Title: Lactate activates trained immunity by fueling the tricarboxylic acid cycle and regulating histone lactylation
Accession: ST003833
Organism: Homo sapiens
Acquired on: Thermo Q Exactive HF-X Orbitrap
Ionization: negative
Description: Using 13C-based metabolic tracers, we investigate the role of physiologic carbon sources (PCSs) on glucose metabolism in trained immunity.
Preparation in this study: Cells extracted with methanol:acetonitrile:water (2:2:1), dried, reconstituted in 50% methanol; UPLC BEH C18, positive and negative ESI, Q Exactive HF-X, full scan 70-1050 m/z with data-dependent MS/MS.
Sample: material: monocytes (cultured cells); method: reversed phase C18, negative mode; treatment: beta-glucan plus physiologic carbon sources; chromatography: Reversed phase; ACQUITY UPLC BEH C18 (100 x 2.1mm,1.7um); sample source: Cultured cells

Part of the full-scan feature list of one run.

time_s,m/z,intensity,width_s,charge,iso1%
409,102.957,8.5e4,7,-,-
409,335.187,1.1e4,14,-,-
409,350.924,9.8e3,118,-,-
409,291.147,8.8e3,3,-,-
409,174.957,1.5e5,5,-,-
409,122.025,7.9e4,4,-,-
410,165.129,3.7e4,4,1,11
411,181.088,1.5e4,4,-,-
411,277.145,1.2e4,4,-,-
411,277.106,9.4e3,4,-,-
412,209.119,8.8e4,4,1,13
412,145.051,2.3e4,3,-,-
412,257.176,7.5e3,5,-,-
412,118.041,1.8e4,421,-,-
412,371.245,1.3e4,5,1,37
412,229.145,1.9e4,4,-,-
412,303.145,1.5e4,3,-,-
412,211.088,1.3e4,3,-,-
412,252.074,9.0e3,2,-,-
413,242.086,2.8e4,3,-,-
413,223.134,1.2e4,5,-,-
413,284.187,1.1e4,4,-,-
413,266.053,7.5e3,3,-,-
413,725.689,8.8e3,5,3,110
414,255.161,1.7e4,4,-,-
414,122.025,7.8e4,12,-,-
414,530.280,9.5e3,5,-,-
415,140.986,1.1e4,11,-,-
415,151.062,8.5e3,12,-,-
416,110.976,7.9e4,17,-,-
416,367.213,2.9e4,11,1,21
416,337.203,1.0e4,6,-,-
416,281.140,7.7e3,6,-,-
416,391.213,4.8e4,29,-,-
416,247.134,1.5e4,4,-,-
416,99.009,1.2e4,220,-,-
416,272.097,1.0e4,3,-,-
416,377.234,9.0e3,3,-,-
416,200.990,7.5e3,12,-,-
417,145.051,2.5e4,8,-,-
